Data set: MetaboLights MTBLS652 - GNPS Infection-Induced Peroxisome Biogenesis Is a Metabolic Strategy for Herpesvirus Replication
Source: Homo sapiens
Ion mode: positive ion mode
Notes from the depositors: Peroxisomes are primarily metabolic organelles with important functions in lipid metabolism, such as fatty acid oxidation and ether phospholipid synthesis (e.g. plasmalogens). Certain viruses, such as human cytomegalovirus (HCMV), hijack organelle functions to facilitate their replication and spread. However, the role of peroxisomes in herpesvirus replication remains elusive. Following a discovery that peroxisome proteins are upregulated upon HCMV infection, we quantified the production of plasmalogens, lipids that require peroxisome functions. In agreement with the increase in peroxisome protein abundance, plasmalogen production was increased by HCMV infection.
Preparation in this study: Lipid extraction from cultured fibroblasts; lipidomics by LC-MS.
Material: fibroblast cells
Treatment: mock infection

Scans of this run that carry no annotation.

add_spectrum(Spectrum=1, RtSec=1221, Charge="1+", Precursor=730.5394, mz_array=np.array([237.0132, 310.9019, 370.8130, 385.1270, 474.1603, 477.9796, 478.4798, 492.0458, 496.0454, 547.3804, 589.4210, 679.7902, 680.6232]), intensity_array=np.array([20, 4, 2, 3, 27, 9, 7, 17, 10, 3, 2, 7, 100]))

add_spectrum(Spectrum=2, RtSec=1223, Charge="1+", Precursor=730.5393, mz_array=np.array([237.0245, 384.8667, 474.0938, 478.1840, 492.0656, 496.1833, 547.4874, 680.5986]), intensity_array=np.array([19, 2, 13, 10, 17, 9, 3, 100]))

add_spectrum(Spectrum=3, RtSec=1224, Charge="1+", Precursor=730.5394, mz_array=np.array([236.9108, 311.0183, 370.9374, 474.1285, 478.1653, 492.1299, 496.1541, 547.1646, 680.0399, 680.6884]), intensity_array=np.array([23, 3, 3, 14, 21, 15, 9, 3, 7, 100]))

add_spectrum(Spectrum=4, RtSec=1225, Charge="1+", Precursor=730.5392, mz_array=np.array([236.9348, 310.8814, 474.1584, 478.1875, 492.0996, 496.2454, 589.3206, 679.7099, 680.5650, 681.0882]), intensity_array=np.array([22, 3, 9, 18, 8, 8, 3, 2, 100, 9]))

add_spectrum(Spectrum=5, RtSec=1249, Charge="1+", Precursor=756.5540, mz_array=np.array([474.2033, 478.2694, 492.1118, 496.3022, 500.0747, 503.7793, 504.3492, 518.2549, 522.2243, 573.2681, 614.1117, 615.3021, 696.0786, 697.1077]), intensity_array=np.array([100, 32, 73, 21, 26, 11, 78, 19, 65, 22, 23, 81, 15, 32]))

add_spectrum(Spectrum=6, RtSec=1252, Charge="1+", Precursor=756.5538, mz_array=np.array([474.1039, 478.2873, 492.0545, 496.1353, 500.1165, 504.2209, 518.1066, 522.1762, 571.9729, 572.7554, 573.3309, 615.2083, 696.1997, 697.1279]), intensity_array=np.array([100, 15, 42, 30, 43, 94, 45, 73, 12, 14, 16, 72, 90, 51]))

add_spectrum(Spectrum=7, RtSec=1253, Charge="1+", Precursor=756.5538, mz_array=np.array([287.2133, 474.1878, 478.1748, 496.0974, 500.2223, 504.3267, 518.0023, 521.9401, 522.4428, 573.3683, 615.2894, 695.9082, 696.4390, 697.2038]), intensity_array=np.array([32, 98, 39, 64, 56, 59, 38, 34, 49, 42, 100, 44, 41, 85]))

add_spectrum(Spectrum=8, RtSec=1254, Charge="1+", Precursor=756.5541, mz_array=np.array([474.1066, 478.2117, 492.0248, 496.1031, 500.1283, 504.0303, 504.5589, 517.9612, 522.0513, 573.0387, 573.5710, 615.0734, 696.1068, 697.2108]), intensity_array=np.array([62, 27, 24, 41, 51, 90, 14, 20, 45, 13, 11, 42, 40, 100]))

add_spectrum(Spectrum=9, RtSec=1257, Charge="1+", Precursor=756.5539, mz_array=np.array([313.3733, 474.2513, 478.2208, 492.2245, 496.0877, 500.2450, 504.0769, 518.0943, 522.1438, 572.3222, 573.4652, 615.3879, 696.0273, 697.1534]), intensity_array=np.array([10, 19, 52, 9, 52, 50, 35, 13, 42, 14, 12, 17, 81, 100]))

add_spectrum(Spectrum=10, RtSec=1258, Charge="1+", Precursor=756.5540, mz_array=np.array([474.2639, 478.2445, 492.3669, 496.3604, 504.2708, 515.1779, 522.0609, 551.3622, 573.3211, 615.3406, 677.4286, 696.2566, 697.2918, 711.0106]), intensity_array=np.array([32, 11, 11, 16, 17, 8, 8, 9, 42, 16, 9, 33, 100, 9]))

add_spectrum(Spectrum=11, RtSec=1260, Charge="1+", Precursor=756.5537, mz_array=np.array([474.0376, 476.2856, 478.1145, 492.2396, 496.1728, 500.1585, 516.3059, 522.2326, 529.3522, 573.2401, 615.4529, 685.1131, 697.1017, 697.6966]), intensity_array=np.array([8, 5, 15, 12, 16, 51, 3, 9, 9, 9, 6, 6, 100, 10]))

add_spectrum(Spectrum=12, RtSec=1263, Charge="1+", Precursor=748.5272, mz_array=np.array([292.1605, 359.0695, 388.1006, 390.0924, 730.3163]), intensity_array=np.array([7, 13, 6, 100, 10]))

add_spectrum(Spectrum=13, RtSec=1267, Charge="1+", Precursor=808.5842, mz_array=np.array([287.0184, 478.3126, 496.2331, 504.2357, 522.2720, 526.2142, 544.1331, 551.1189, 552.1513, 554.1500, 625.2223, 667.1981, 749.1331, 789.8505]), intensity_array=np.array([8, 9, 15, 100, 36, 45, 57, 18, 12, 17, 14, 49, 19, 11]))

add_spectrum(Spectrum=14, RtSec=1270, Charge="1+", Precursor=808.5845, mz_array=np.array([341.3341, 477.9740, 478.5144, 497.0834, 504.1405, 522.1212, 526.1678, 544.1548, 551.2314, 569.2309, 570.2383, 572.2125, 625.0990, 667.4629]), intensity_array=np.array([12, 16, 20, 17, 100, 56, 87, 61, 12, 13, 21, 12, 25, 19]))

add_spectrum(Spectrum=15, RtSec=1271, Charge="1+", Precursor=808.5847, mz_array=np.array([478.0624, 493.7133, 504.2862, 521.6712, 522.3422, 526.1588, 543.9745, 544.4852, 552.0963, 568.8436, 569.9269, 625.3162, 667.5386, 771.5595]), intensity_array=np.array([38, 8, 100, 9, 86, 67, 51, 24, 20, 8, 14, 13, 30, 10]))

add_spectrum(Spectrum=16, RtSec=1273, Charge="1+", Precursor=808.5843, mz_array=np.array([476.4776, 478.3198, 479.1328, 504.1765, 522.2101, 526.1307, 543.8081, 544.3734, 546.1914, 552.2986, 570.2454, 623.1201, 656.9521, 748.1956]), intensity_array=np.array([7, 32, 13, 99, 76, 100, 9, 31, 8, 13, 40, 6, 6, 10]))

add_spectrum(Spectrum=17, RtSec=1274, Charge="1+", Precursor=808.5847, mz_array=np.array([370.2565, 478.1694, 504.1215, 522.1923, 526.1580, 543.9434, 550.5712, 552.1479, 570.2625, 572.1619, 625.1919, 667.3036, 678.6176, 689.8620]), intensity_array=np.array([5, 28, 100, 83, 88, 25, 5, 26, 32, 6, 17, 15, 5, 6]))

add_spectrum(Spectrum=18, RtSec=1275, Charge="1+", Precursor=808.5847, mz_array=np.array([448.1237, 477.7565, 478.2645, 504.1224, 522.2530, 523.5336, 526.1378, 528.2311, 543.5053, 544.1642, 552.3292, 570.1389, 667.1359, 791.1754]), intensity_array=np.array([9, 13, 24, 98, 72, 6, 100, 11, 8, 66, 14, 22, 26, 6]))

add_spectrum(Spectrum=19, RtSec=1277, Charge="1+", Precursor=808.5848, mz_array=np.array([445.3310, 478.0777, 502.4642, 504.2259, 522.2325, 526.1791, 528.2424, 544.2952, 550.6033, 552.2349, 554.2257, 570.1451, 625.1927, 667.4746]), intensity_array=np.array([5, 18, 5, 98, 85, 100, 11, 24, 6, 10, 5, 30, 20, 13]))

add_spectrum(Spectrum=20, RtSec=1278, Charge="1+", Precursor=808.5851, mz_array=np.array([478.2326, 496.2469, 504.0710, 522.2636, 526.1570, 544.2725, 551.9925, 569.2064, 570.3842, 625.2086, 667.3461, 691.4174, 790.2487, 792.6207]), intensity_array=np.array([14, 18, 70, 100, 82, 27, 20, 10, 19, 13, 16, 15, 7, 6]))

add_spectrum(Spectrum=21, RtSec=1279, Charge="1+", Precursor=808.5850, mz_array=np.array([268.8703, 363.8038, 445.0281, 478.2087, 496.0581, 504.2278, 522.1244, 526.1546, 544.1175, 551.9660, 552.4672, 570.1915, 625.2078, 774.5204]), intensity_array=np.array([5, 9, 11, 20, 7, 49, 66, 100, 23, 5, 5, 44, 14, 8]))

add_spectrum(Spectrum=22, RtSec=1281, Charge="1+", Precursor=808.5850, mz_array=np.array([474.2960, 476.0101, 478.0774, 496.0664, 502.1267, 504.1490, 522.1976, 526.0912, 526.6115, 543.9604, 552.1062, 570.1734, 625.1390, 667.1826]), intensity_array=np.array([4, 6, 22, 10, 8, 65, 70, 100, 7, 18, 18, 17, 28, 20]))

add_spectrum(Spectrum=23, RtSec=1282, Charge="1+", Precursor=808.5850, mz_array=np.array([339.1944, 478.2924, 496.2255, 504.0636, 522.1560, 526.0785, 526.6862, 544.1780, 552.1882, 570.1115, 623.1198, 625.3004, 758.8007, 790.5777]), intensity_array=np.array([7, 25, 9, 62, 66, 100, 5, 48, 40, 7, 4, 11, 6, 6]))

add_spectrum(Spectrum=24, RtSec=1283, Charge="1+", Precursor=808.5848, mz_array=np.array([269.1602, 339.3371, 476.1794, 478.2192, 496.1253, 504.1120, 522.1411, 526.1716, 544.0771, 552.2969, 570.0566, 625.2524, 639.4429, 667.3766]), intensity_array=np.array([6, 6, 6, 39, 10, 87, 54, 100, 25, 26, 25, 10, 6, 8]))

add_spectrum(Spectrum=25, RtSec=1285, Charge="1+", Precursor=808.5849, mz_array=np.array([339.2678, 478.3926, 479.0987, 496.2730, 504.1907, 520.0312, 521.6696, 522.2195, 526.1500, 544.1096, 552.1422, 570.2216, 625.4524, 749.0513]), intensity_array=np.array([12, 20, 5, 12, 79, 6, 14, 81, 100, 28, 42, 25, 5, 5]))

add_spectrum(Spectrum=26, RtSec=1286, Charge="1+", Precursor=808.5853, mz_array=np.array([339.2828, 478.2643, 496.4527, 504.1812, 521.7088, 522.2345, 526.2527, 544.0670, 552.3412, 554.1492, 570.1800, 623.2678, 625.2977, 634.2402]), intensity_array=np.array([8, 23, 16, 55, 6, 45, 100, 25, 24, 7, 9, 8, 20, 8]))

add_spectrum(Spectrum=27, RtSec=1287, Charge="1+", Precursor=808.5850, mz_array=np.array([339.0086, 478.1080, 496.2952, 504.1171, 522.0609, 526.1902, 543.5228, 544.1547, 552.1238, 554.2963, 570.1364, 624.8758, 625.4244, 748.2763]), intensity_array=np.array([4, 15, 8, 58, 69, 100, 4, 21, 26, 4, 24, 7, 4, 5]))

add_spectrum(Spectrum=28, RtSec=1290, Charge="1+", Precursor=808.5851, mz_array=np.array([478.3738, 496.2307, 504.1936, 522.1092, 526.1648, 538.4671, 542.3824, 544.1426, 552.1935, 570.2094, 625.3442, 690.1621, 776.2792, 789.1282]), intensity_array=np.array([9, 9, 37, 46, 100, 3, 4, 14, 22, 28, 10, 5, 6, 4]))

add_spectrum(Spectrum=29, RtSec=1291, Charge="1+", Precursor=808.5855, mz_array=np.array([478.1523, 479.2074, 496.1048, 502.2710, 504.0533, 504.5589, 522.1384, 526.1617, 544.0676, 552.1402, 570.2108, 625.1805, 625.7449, 748.2053]), intensity_array=np.array([18, 9, 28, 7, 59, 6, 81, 100, 28, 34, 20, 27, 6, 7]))

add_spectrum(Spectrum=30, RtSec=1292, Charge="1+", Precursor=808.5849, mz_array=np.array([383.2588, 478.2122, 490.9644, 496.2152, 504.0973, 521.7072, 522.2708, 526.2497, 544.0897, 544.6398, 552.1951, 570.1976, 625.3773, 789.7193]), intensity_array=np.array([5, 44, 8, 13, 69, 12, 67, 100, 26, 5, 34, 22, 19, 6]))

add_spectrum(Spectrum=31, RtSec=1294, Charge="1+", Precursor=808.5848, mz_array=np.array([343.3952, 445.2299, 478.1034, 496.1186, 504.1360, 522.1981, 526.2068, 544.0146, 552.1203, 569.9561, 625.4348, 667.2452, 690.8090, 772.1987]), intensity_array=np.array([5, 10, 31, 26, 92, 86, 100, 54, 71, 19, 21, 13, 5, 9]))

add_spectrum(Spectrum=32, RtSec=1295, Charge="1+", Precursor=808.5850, mz_array=np.array([283.1473, 321.1200, 339.0913, 478.2960, 496.1075, 504.1341, 522.1916, 526.1479, 544.0113, 544.5510, 552.1634, 570.2566, 625.2457, 690.0569]), intensity_array=np.array([3, 3, 12, 25, 26, 71, 73, 100, 16, 5, 50, 12, 15, 12]))

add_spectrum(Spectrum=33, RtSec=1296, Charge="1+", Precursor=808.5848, mz_array=np.array([478.0880, 496.0265, 504.0777, 521.6838, 522.2131, 526.1375, 543.9689, 552.2307, 570.1730, 625.2323, 666.1662, 667.3888, 732.0598, 749.0590]), intensity_array=np.array([51, 41, 100, 25, 85, 90, 25, 22, 23, 30, 7, 7, 5, 8]))

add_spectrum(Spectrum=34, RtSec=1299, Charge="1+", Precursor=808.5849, mz_array=np.array([422.3613, 478.1281, 478.9417, 495.9811, 502.0759, 504.1494, 522.0693, 526.1703, 544.1653, 552.3278, 570.2604, 625.0104, 667.4511, 749.0789]), intensity_array=np.array([12, 17, 6, 11, 5, 61, 50, 100, 22, 31, 27, 6, 11, 6]))

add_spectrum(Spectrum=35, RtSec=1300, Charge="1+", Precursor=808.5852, mz_array=np.array([445.5116, 478.1768, 496.3925, 504.3041, 522.2733, 526.0817, 528.3262, 544.0641, 551.7195, 552.2726, 570.1874, 625.5517, 690.1382, 747.8319]), intensity_array=np.array([3, 27, 5, 46, 54, 100, 4, 34, 4, 14, 31, 3, 4, 10]))

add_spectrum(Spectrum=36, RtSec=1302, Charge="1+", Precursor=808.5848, mz_array=np.array([339.2183, 478.1967, 496.5991, 504.1637, 504.9009, 522.3152, 526.2126, 544.0504, 552.1614, 570.2343, 625.0150, 680.9488, 690.1826, 790.3476]), intensity_array=np.array([7, 47, 5, 70, 6, 77, 100, 39, 49, 29, 31, 6, 6, 6]))

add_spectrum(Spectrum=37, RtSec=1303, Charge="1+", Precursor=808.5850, mz_array=np.array([339.1512, 478.2167, 496.2242, 504.2159, 522.1302, 526.1246, 544.2656, 552.0212, 569.7735, 570.3378, 606.9048, 624.9530, 789.7701, 790.5115]), intensity_array=np.array([11, 35, 12, 78, 75, 100, 22, 51, 12, 21, 9, 7, 10, 12]))

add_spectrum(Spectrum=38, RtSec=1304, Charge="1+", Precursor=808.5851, mz_array=np.array([339.1172, 445.0468, 478.0579, 496.2521, 504.1939, 522.0909, 526.1652, 543.7972, 544.3231, 552.2301, 570.1147, 625.0316, 667.2020, 748.1089]), intensity_array=np.array([5, 7, 33, 10, 55, 76, 100, 17, 15, 23, 12, 10, 9, 6]))

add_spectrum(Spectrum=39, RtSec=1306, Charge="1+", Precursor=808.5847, mz_array=np.array([419.2244, 460.9780, 478.2155, 496.1058, 502.2985, 503.7804, 504.2985, 522.1919, 526.0872, 543.9219, 544.4672, 548.5251, 552.1404, 570.2694]), intensity_array=np.array([5, 4, 15, 18, 7, 9, 64, 64, 100, 22, 10, 5, 18, 14]))

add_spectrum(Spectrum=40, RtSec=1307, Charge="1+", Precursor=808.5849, mz_array=np.array([478.0993, 478.7007, 496.0565, 504.2392, 521.6135, 522.2372, 526.1317, 528.1993, 544.1031, 551.9261, 569.9367, 570.4433, 624.8588, 625.3638]), intensity_array=np.array([46, 7, 18, 77, 9, 92, 100, 9, 51, 29, 19, 9, 5, 15]))

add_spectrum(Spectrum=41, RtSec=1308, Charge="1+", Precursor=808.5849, mz_array=np.array([339.1697, 478.3321, 496.1864, 503.5040, 504.2034, 522.1596, 526.1232, 543.8679, 552.2183, 570.2560, 625.3770, 666.5103, 667.1189, 790.6266]), intensity_array=np.array([7, 34, 10, 6, 50, 59, 100, 18, 7, 29, 10, 9, 12, 8]))

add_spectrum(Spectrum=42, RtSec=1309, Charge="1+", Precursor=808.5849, mz_array=np.array([429.9288, 478.2849, 496.1198, 504.2496, 522.1859, 526.1284, 544.2043, 552.0986, 569.9025, 624.3468, 625.0874, 634.0093, 667.2617, 748.3647]), intensity_array=np.array([10, 18, 13, 72, 69, 100, 9, 36, 26, 8, 13, 7, 7, 10]))

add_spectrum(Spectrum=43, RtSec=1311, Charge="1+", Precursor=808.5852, mz_array=np.array([445.2227, 447.3984, 478.1942, 496.3608, 504.1924, 521.6647, 522.3310, 526.1633, 544.4758, 552.2086, 570.0838, 624.9111, 642.8768, 748.2041]), intensity_array=np.array([5, 4, 22, 8, 27, 6, 50, 100, 12, 15, 20, 21, 5, 9]))

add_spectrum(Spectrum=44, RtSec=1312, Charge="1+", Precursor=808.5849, mz_array=np.array([338.7761, 346.8445, 478.3068, 504.1853, 522.1609, 526.1294, 544.0167, 552.1333, 570.0043, 570.5251, 623.2606, 625.2925, 634.9874, 791.0582]), intensity_array=np.array([3, 3, 15, 51, 100, 79, 7, 31, 26, 4, 4, 19, 4, 7]))

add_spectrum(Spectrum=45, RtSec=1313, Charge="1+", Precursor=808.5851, mz_array=np.array([247.1283, 339.2421, 465.8537, 478.2251, 496.0605, 504.2471, 522.1291, 526.1653, 544.4017, 552.1662, 570.1453, 625.0535, 652.2526, 747.9573]), intensity_array=np.array([2, 3, 2, 19, 12, 34, 62, 100, 21, 18, 22, 7, 4, 7]))

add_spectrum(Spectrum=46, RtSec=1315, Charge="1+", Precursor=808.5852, mz_array=np.array([478.2798, 495.8264, 496.3962, 502.3686, 504.1599, 522.1566, 523.3755, 526.2040, 544.0252, 552.2327, 570.1031, 625.5478, 691.0465, 748.4377]), intensity_array=np.array([27, 6, 5, 4, 66, 52, 5, 100, 25, 37, 18, 21, 4, 8]))

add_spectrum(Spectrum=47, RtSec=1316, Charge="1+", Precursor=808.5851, mz_array=np.array([419.1288, 478.1182, 496.2389, 504.0953, 522.0967, 526.1771, 544.1595, 552.1282, 556.4488, 569.9601, 625.1850, 678.5161, 691.0989, 747.7161]), intensity_array=np.array([10, 25, 27, 61, 88, 100, 17, 25, 5, 29, 21, 6, 5, 15]))

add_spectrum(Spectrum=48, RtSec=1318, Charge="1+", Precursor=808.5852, mz_array=np.array([338.9400, 478.3347, 496.1107, 504.1475, 522.1707, 526.1120, 544.0119, 552.1185, 569.6743, 570.1878, 625.0595, 748.2223, 749.3525, 788.8503]), intensity_array=np.array([4, 9, 17, 49, 56, 100, 8, 26, 7, 8, 9, 5, 3, 4]))

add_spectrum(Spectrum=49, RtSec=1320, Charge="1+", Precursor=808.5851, mz_array=np.array([478.2243, 486.3051, 496.2151, 504.2106, 522.2287, 526.2291, 544.3030, 552.1404, 570.3365, 625.3064, 667.1434, 747.4292, 748.2522, 749.2779]), intensity_array=np.array([25, 5, 23, 45, 71, 100, 19, 24, 11, 7, 7, 10, 28, 12]))

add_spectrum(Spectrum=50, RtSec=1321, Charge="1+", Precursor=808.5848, mz_array=np.array([478.2150, 496.1337, 503.6904, 504.2234, 521.4686, 522.2954, 526.2878, 543.7841, 544.3085, 552.2473, 625.3642, 689.7957, 748.3648, 749.0997]), intensity_array=np.array([22, 28, 15, 94, 10, 97, 100, 7, 22, 20, 8, 8, 17, 10]))

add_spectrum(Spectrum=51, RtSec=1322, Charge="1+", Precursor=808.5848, mz_array=np.array([419.1527, 445.2295, 478.1497, 496.0613, 504.1907, 522.2184, 525.5119, 526.2249, 544.0696, 552.1036, 570.2693, 625.5336, 748.2529, 749.1784]), intensity_array=np.array([7, 10, 31, 10, 47, 82, 6, 100, 32, 19, 7, 11, 15, 15]))

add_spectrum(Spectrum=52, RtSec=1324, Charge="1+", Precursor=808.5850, mz_array=np.array([478.0755, 496.0309, 504.2253, 521.7293, 522.3121, 526.2427, 544.1207, 552.1617, 570.1673, 625.3765, 747.8194, 748.5073, 749.2897, 782.5510]), intensity_array=np.array([37, 33, 69, 18, 57, 100, 32, 34, 18, 12, 9, 10, 15, 10]))

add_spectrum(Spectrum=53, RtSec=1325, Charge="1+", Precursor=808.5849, mz_array=np.array([313.1661, 339.2186, 478.2632, 496.2400, 504.2142, 522.2217, 526.0386, 544.1819, 552.3209, 570.1141, 625.2772, 667.0583, 748.5809, 749.1563]), intensity_array=np.array([8, 8, 26, 38, 71, 100, 80, 24, 74, 8, 28, 9, 15, 15]))

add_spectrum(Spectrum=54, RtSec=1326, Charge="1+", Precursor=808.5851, mz_array=np.array([369.2598, 478.0742, 496.2483, 504.1096, 522.1976, 526.1154, 544.0837, 550.1364, 552.3289, 569.9133, 625.3713, 748.2637, 748.9706, 749.5170]), intensity_array=np.array([8, 57, 42, 85, 100, 67, 58, 9, 58, 11, 14, 49, 16, 10]))

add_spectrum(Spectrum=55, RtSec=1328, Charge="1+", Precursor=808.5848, mz_array=np.array([339.2164, 478.2486, 496.0265, 496.5441, 504.2156, 522.1745, 526.1246, 552.1985, 570.1608, 625.3428, 667.2860, 691.2313, 747.9973, 748.8677]), intensity_array=np.array([11, 41, 13, 6, 70, 69, 100, 55, 8, 30, 9, 14, 16, 6]))

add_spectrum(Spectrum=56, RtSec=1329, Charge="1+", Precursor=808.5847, mz_array=np.array([478.2784, 496.1337, 504.1572, 522.3097, 525.7475, 526.3196, 544.2741, 552.1054, 570.0938, 625.2602, 666.4042, 691.0647, 748.1866, 749.1136]), intensity_array=np.array([40, 17, 82, 100, 21, 95, 47, 28, 46, 30, 14, 18, 58, 26]))

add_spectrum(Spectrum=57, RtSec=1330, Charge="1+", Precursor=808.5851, mz_array=np.array([478.2862, 496.1048, 504.2911, 521.2628, 522.2626, 526.2899, 544.2021, 552.1182, 623.5948, 625.4266, 690.0956, 748.2255, 749.2592, 749.9451]), intensity_array=np.array([39, 26, 70, 8, 100, 79, 28, 37, 7, 26, 8, 30, 21, 10]))

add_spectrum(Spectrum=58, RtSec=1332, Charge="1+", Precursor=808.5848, mz_array=np.array([312.7632, 478.2176, 496.1539, 504.1147, 522.3120, 526.1816, 543.9745, 552.2432, 625.1577, 667.1451, 690.1473, 747.9963, 748.6578, 749.1937]), intensity_array=np.array([8, 31, 77, 94, 77, 100, 61, 34, 30, 14, 10, 55, 13, 26]))

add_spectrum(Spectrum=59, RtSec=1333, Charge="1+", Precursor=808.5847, mz_array=np.array([478.3813, 496.1742, 504.2241, 522.1727, 525.7822, 526.2874, 544.2808, 552.4818, 570.0704, 625.2847, 667.6730, 748.1897, 749.2632, 761.9756]), intensity_array=np.array([12, 43, 49, 86, 22, 100, 27, 11, 16, 21, 13, 21, 18, 12]))

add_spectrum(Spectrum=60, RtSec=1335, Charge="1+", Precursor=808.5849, mz_array=np.array([478.0640, 485.0134, 496.1900, 504.1418, 521.7338, 522.3287, 526.2015, 544.1832, 554.4626, 625.3419, 747.2374, 748.1649, 749.2010, 790.4716]), intensity_array=np.array([34, 7, 20, 100, 21, 83, 75, 33, 7, 32, 15, 39, 32, 8]))

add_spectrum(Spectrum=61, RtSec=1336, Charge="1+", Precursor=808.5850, mz_array=np.array([304.3462, 445.4273, 478.1919, 496.2998, 504.2162, 522.2073, 526.1716, 544.2580, 552.0817, 570.2851, 748.1008, 748.9129, 749.4797, 789.5349]), intensity_array=np.array([7, 8, 27, 15, 70, 42, 100, 20, 35, 11, 7, 34, 12, 11]))

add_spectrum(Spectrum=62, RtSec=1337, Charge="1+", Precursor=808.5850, mz_array=np.array([445.1959, 478.2181, 504.2732, 522.3172, 526.1005, 544.2850, 552.2183, 570.2499, 624.4339, 667.1964, 748.3026, 748.8273, 749.4377, 774.6721]), intensity_array=np.array([9, 14, 66, 49, 100, 39, 14, 12, 7, 8, 18, 15, 8, 11]))

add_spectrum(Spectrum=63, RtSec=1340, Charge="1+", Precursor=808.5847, mz_array=np.array([496.4471, 504.1625, 506.3057, 522.2194, 526.0746, 544.2875, 552.2576, 570.1000, 625.4532, 747.7325, 748.2334, 749.1392, 761.2160, 789.2407]), intensity_array=np.array([17, 88, 15, 100, 99, 39, 33, 25, 47, 14, 33, 81, 13, 11]))

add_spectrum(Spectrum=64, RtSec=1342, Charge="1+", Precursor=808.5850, mz_array=np.array([478.0713, 496.2828, 504.2075, 522.1108, 526.2450, 544.2716, 552.3662, 570.2582, 625.2149, 665.2424, 667.2416, 746.9907, 748.3760, 749.0870]), intensity_array=np.array([10, 8, 35, 100, 76, 10, 13, 6, 18, 7, 7, 6, 31, 11]))

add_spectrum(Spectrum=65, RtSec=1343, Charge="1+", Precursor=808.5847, mz_array=np.array([478.1970, 496.1601, 504.0909, 522.1041, 523.9938, 526.3029, 544.0298, 552.3286, 570.0598, 625.1201, 625.6583, 663.4843, 748.3032, 749.3701]), intensity_array=np.array([12, 12, 40, 92, 12, 100, 15, 12, 15, 13, 12, 7, 31, 30]))

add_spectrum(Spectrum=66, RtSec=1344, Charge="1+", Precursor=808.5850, mz_array=np.array([478.2387, 496.0503, 504.1369, 522.0840, 524.2936, 526.2060, 544.0620, 552.2658, 570.0121, 624.3881, 625.2361, 747.6372, 748.2842, 749.0051]), intensity_array=np.array([39, 12, 51, 100, 42, 100, 12, 34, 11, 12, 12, 19, 16, 51]))

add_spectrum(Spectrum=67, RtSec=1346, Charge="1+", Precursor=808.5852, mz_array=np.array([478.1427, 496.2090, 504.2160, 522.2054, 524.0832, 524.5911, 526.2564, 544.0599, 552.0947, 570.1435, 624.5295, 625.4732, 748.1264, 748.9733]), intensity_array=np.array([13, 9, 32, 67, 16, 9, 100, 9, 22, 20, 13, 26, 23, 51]))

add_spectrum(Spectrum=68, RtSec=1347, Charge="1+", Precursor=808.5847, mz_array=np.array([477.9173, 478.4988, 504.0905, 521.8839, 522.5087, 524.0407, 526.1516, 552.1187, 570.0205, 577.3883, 624.9563, 625.4692, 748.0126, 749.0626]), intensity_array=np.array([9, 10, 75, 31, 9, 29, 100, 24, 19, 9, 9, 13, 38, 42]))

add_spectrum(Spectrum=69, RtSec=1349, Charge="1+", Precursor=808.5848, mz_array=np.array([496.2713, 504.1372, 506.1234, 522.1406, 524.1817, 526.2186, 544.2547, 552.2491, 570.0040, 625.3479, 667.1431, 747.2592, 748.1118, 749.2383]), intensity_array=np.array([16, 51, 24, 81, 100, 83, 14, 44, 20, 13, 9, 13, 74, 50]))

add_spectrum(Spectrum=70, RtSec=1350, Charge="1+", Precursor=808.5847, mz_array=np.array([478.0895, 504.1938, 506.2451, 522.3185, 524.0928, 526.3325, 544.0807, 570.3373, 607.2372, 624.5458, 625.3286, 625.8768, 748.1898, 749.1511]), intensity_array=np.array([19, 40, 37, 84, 100, 79, 17, 25, 8, 23, 63, 8, 99, 32]))

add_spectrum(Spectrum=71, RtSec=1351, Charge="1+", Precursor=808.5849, mz_array=np.array([478.1552, 504.2180, 506.3214, 522.2325, 524.1736, 526.2450, 541.8112, 544.1301, 570.1887, 625.2694, 747.0927, 748.0129, 749.0438, 790.3290]), intensity_array=np.array([16, 46, 33, 42, 100, 45, 14, 22, 17, 25, 8, 54, 69, 12]))

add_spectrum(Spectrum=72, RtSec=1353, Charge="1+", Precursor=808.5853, mz_array=np.array([478.1881, 504.2345, 506.2180, 522.1084, 524.1245, 526.1757, 624.1059, 625.3021, 666.3190, 710.0047, 727.4346, 748.1265, 749.0093, 749.6329]), intensity_array=np.array([30, 26, 13, 28, 100, 50, 13, 16, 8, 7, 8, 59, 35, 8]))

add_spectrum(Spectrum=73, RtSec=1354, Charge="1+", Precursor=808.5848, mz_array=np.array([378.0458, 478.0765, 504.1962, 506.2068, 522.2147, 524.2407, 526.1860, 542.1600, 552.3033, 624.8970, 625.4946, 747.7280, 748.2562, 749.2191]), intensity_array=np.array([8, 23, 17, 50, 27, 100, 29, 9, 12, 9, 13, 10, 47, 32]))

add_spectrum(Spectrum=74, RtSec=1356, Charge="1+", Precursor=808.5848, mz_array=np.array([478.2118, 504.1954, 506.2909, 521.9274, 524.1393, 526.1827, 542.1364, 552.2206, 570.2531, 625.2048, 747.7646, 748.2864, 749.2291, 790.1926]), intensity_array=np.array([15, 17, 22, 8, 100, 36, 15, 7, 13, 16, 12, 27, 32, 9]))

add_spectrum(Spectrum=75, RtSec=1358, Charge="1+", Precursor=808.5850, mz_array=np.array([478.1211, 504.1725, 506.1696, 522.2214, 524.1664, 526.1589, 542.1051, 624.3858, 625.2782, 652.3704, 666.8362, 748.1608, 749.1293, 789.7354]), intensity_array=np.array([8, 10, 14, 19, 100, 20, 8, 10, 13, 8, 8, 50, 17, 7]))

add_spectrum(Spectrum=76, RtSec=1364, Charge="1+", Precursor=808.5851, mz_array=np.array([447.2243, 478.4266, 506.2816, 522.3214, 524.1987, 526.1068, 542.0100, 623.3815, 624.5535, 625.3611, 747.7264, 748.2580, 749.1944, 763.2940]), intensity_array=np.array([13, 12, 29, 21, 100, 17, 6, 8, 8, 14, 10, 26, 20, 6]))

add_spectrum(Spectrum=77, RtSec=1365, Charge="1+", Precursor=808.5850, mz_array=np.array([478.0915, 504.2082, 506.2294, 521.8770, 524.0823, 526.1819, 542.1484, 552.4640, 624.2765, 625.1958, 747.4532, 748.3911, 749.3029, 790.5053]), intensity_array=np.array([7, 5, 28, 7, 100, 13, 5, 4, 6, 11, 10, 24, 25, 8]))

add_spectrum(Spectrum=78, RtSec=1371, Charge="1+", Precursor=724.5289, mz_array=np.array([266.0983, 292.2651, 335.2136, 336.2001, 361.1387, 362.1013, 363.1261, 364.0925, 388.1964, 390.1809, 583.2557, 706.2283]), intensity_array=np.array([13, 2, 7, 7, 21, 4, 2, 100, 2, 37, 12, 10]))

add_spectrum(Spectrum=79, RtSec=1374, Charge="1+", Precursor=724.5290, mz_array=np.array([266.1431, 292.2390, 335.1646, 336.1028, 361.0990, 362.0023, 364.0625, 388.8983, 390.0889, 583.3370, 706.2277]), intensity_array=np.array([16, 4, 5, 5, 25, 4, 100, 2, 33, 8, 14]))

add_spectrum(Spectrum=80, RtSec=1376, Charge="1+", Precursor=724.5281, mz_array=np.array([266.1700, 292.2040, 335.0965, 361.0613, 362.0925, 364.0739, 390.1559, 583.1809, 706.2775]), intensity_array=np.array([13, 4, 3, 23, 4, 100, 24, 7, 11]))

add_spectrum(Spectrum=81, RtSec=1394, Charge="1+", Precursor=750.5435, mz_array=np.array([292.1884, 361.0768, 364.1934, 365.1663, 390.0968, 609.1988, 731.8107, 732.3855]), intensity_array=np.array([7, 14, 3, 2, 100, 13, 2, 8]))

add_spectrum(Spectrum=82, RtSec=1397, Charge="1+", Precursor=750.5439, mz_array=np.array([292.1064, 361.1714, 364.1456, 390.1029, 390.7106, 609.1581, 732.2645]), intensity_array=np.array([8, 15, 5, 100, 3, 9, 15]))

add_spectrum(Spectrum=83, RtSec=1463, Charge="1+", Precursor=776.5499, mz_array=np.array([292.1756, 387.1351, 390.0807, 416.1329, 591.2073, 591.7189, 635.1144, 758.2622]), intensity_array=np.array([9, 30, 100, 6, 62, 3, 4, 8]))

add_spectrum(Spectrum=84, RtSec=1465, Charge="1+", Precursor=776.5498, mz_array=np.array([292.1832, 387.1202, 390.0843, 416.1324, 591.2374, 635.1829, 758.2379]), intensity_array=np.array([9, 29, 100, 6, 92, 4, 10]))

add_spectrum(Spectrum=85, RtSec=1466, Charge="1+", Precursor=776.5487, mz_array=np.array([292.1721, 387.1441, 390.0959, 416.1375, 591.2733, 635.1565, 758.2261]), intensity_array=np.array([9, 29, 100, 7, 93, 4, 9]))

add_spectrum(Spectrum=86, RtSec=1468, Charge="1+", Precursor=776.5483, mz_array=np.array([292.1907, 387.1241, 390.1100, 416.1254, 591.2607, 635.1637, 758.2534]), intensity_array=np.array([10, 29, 100, 8, 90, 4, 9]))

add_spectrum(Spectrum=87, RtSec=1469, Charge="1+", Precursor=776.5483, mz_array=np.array([292.1756, 387.1285, 390.1127, 416.0564, 591.2620, 635.2109, 758.1623]), intensity_array=np.array([8, 26, 100, 8, 54, 3, 9]))

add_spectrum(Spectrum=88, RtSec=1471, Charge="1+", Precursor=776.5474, mz_array=np.array([292.1396, 387.1365, 388.2166, 390.0735, 416.1236, 591.2629, 635.1456, 758.2136]), intensity_array=np.array([8, 27, 2, 100, 11, 85, 5, 13]))

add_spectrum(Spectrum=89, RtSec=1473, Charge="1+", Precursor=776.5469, mz_array=np.array([292.1789, 361.1377, 364.2429, 387.2129, 390.0897, 416.1673, 591.2434, 591.7990, 635.4364, 758.2185]), intensity_array=np.array([9, 3, 3, 27, 100, 14, 41, 3, 3, 15]))

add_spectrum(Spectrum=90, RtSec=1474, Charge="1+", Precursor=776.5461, mz_array=np.array([291.9718, 387.2615, 390.1342, 416.0652, 418.2160, 591.3226, 635.2637, 758.2166]), intensity_array=np.array([5, 21, 100, 11, 12, 76, 4, 14]))

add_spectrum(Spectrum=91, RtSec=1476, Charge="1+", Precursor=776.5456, mz_array=np.array([292.2635, 361.2004, 363.9948, 387.1330, 390.1053, 392.1985, 413.2699, 416.2347, 418.2610, 591.2638, 635.0993, 758.2907]), intensity_array=np.array([7, 2, 2, 30, 96, 2, 2, 29, 2, 100, 2, 13]))
